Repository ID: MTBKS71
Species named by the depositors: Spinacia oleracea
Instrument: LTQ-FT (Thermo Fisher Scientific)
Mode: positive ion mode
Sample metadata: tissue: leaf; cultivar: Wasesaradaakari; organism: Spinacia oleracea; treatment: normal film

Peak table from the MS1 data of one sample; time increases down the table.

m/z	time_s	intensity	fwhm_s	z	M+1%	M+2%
460.701	1325	1.7e4	13	-	-	-
368.563	1325	1.4e4	15	-	-	-
1028.932	1325	1.1e4	9	-	-	-
1108.943	1325	9.4e3	19	-	-	-
345.528	1325	9.2e3	21	-	-	-
1145.506	1325	9.0e3	11	2	100	-
610.273	1327	2.5e4	7	-	-	-
269.139	1327	2.2e4	7	-	-	-
431.192	1327	1.4e4	7	-	-	-
1257.512	1329	2.8e4	8	1	58	-
216.416	1329	2.7e4	8	-	-	-
425.093	1329	2.5e4	10	-	-	-
937.666	1329	1.6e4	12	-	-	-
502.577	1329	1.4e4	37	-	-	-
1134.535	1329	1.4e4	8	2	120	-
671.219	1329	1.4e4	11	-	-	-
425.255	1329	1.2e4	23	-	-	-
381.036	1329	1.2e4	145	-	-	-
324.622	1329	1.2e4	8	-	-	-
998.346	1329	1.1e4	8	-	-	-
691.024	1331	1.7e4	23	-	-	-
614.245	1331	1.6e4	21	-	-	-
309.998	1331	1.5e4	39	-	-	-
610.213	1331	1.3e4	61	-	-	-
552.825	1331	1.3e4	23	-	-	-
612.210	1331	9.4e3	51	-	-	-
394.876	1331	9.4e3	19	-	-	-
614.232	1331	8.9e3	21	-	-	-
374.160	1333	3.0e4	8	-	-	-
350.117	1333	2.6e4	15	-	-	-
926.416	1333	1.9e4	6	-	-	-
1141.270	1333	1.4e4	8	-	-	-
541.282	1333	1.2e4	21	-	-	-
266.233	1333	9.1e3	20	-	-	-
1123.683	1335	2.0e4	51	-	-	-
1139.656	1335	1.4e4	49	-	-	-
469.355	1335	1.3e4	20	-	-	-
308.001	1335	1.1e4	12	-	-	-
540.613	1337	3.2e4	42	-	-	-
469.175	1337	1.3e4	8	-	-	-
812.421	1337	1.0e4	50	-	-	-
995.270	1337	8.6e3	12	-	-	-
614.289	1339	2.3e4	14	-	-	-
552.859	1339	1.9e4	16	-	-	-
919.251	1339	1.7e4	8	-	-	-
502.601	1339	1.4e4	14	-	-	-
394.903	1339	1.4e4	14	-	-	-
460.719	1339	1.4e4	24	-	-	-
1287.328	1339	1.0e4	16	1	82	-
551.854	1339	8.7e3	45	-	-	-
691.053	1343	2.2e4	24	-	-	-
519.208	1343	2.0e4	8	-	-	-
1120.733	1343	1.5e4	31	-	-	-
1140.659	1343	9.9e3	36	-	-	-
637.214	1345	2.8e4	8	-	-	-
691.066	1345	2.2e4	18	-	-	-
614.281	1345	2.1e4	18	-	-	-
240.658	1345	1.5e4	8	-	-	-
1105.682	1345	1.4e4	18	-	-	-
1089.594	1345	1.4e4	10	-	-	-
502.605	1345	9.7e3	24	-	-	-
1071.394	1347	2.0e4	8	1	54	-
1050.573	1347	1.1e4	10	2	164	-
308.001	1347	9.5e3	14	-	-	-
771.273	1351	1.2e4	14	-	-	-
460.713	1351	1.2e4	14	-	-	-
497.312	1353	3.1e4	8	-	-	-
919.253	1353	2.9e4	8	1	45	-
350.117	1353	2.6e4	28	-	-	-
966.291	1353	2.6e4	8	1	34	-
789.756	1353	2.4e4	20	-	-	-
479.301	1353	2.2e4	8	-	-	-
817.221	1353	1.9e4	8	-	-	-
469.354	1353	1.6e4	32	-	-	-
200.128	1353	1.4e4	10	-	-	-
425.218	1353	9.4e3	10	-	-	-
801.211	1355	1.8e4	8	-	-	-
394.884	1355	1.5e4	20	-	-	-
425.259	1355	1.4e4	18	-	-	-
460.696	1355	1.4e4	20	-	-	-
308.001	1357	1.1e4	10	-	-	-
810.388	1359	1.4e4	147	-	-	-
308.001	1363	1.2e4	12	-	-	-
614.284	1365	2.6e4	8	-	-	-
326.430	1365	2.4e4	8	-	-	-
847.232	1365	2.4e4	8	-	-	-
489.647	1365	2.2e4	8	-	-	-
552.857	1365	2.0e4	8	-	-	-
1124.686	1365	1.5e4	48	-	-	-
326.424	1365	1.3e4	8	-	-	-
1001.257	1365	1.1e4	8	-	-	-
249.206	1365	8.6e3	89	-	-	-
236.184	1367	2.6e4	25	-	-	-
540.948	1369	2.9e4	53	-	-	-
1141.271	1369	2.4e4	8	1	64	-
469.354	1369	1.6e4	34	-	-	-
460.712	1369	1.3e4	14	-	-	-
266.233	1371	9.4e3	33	-	-	-
451.164	1373	1.5e4	8	-	-	-
932.321	1373	1.1e4	12	-	-	-
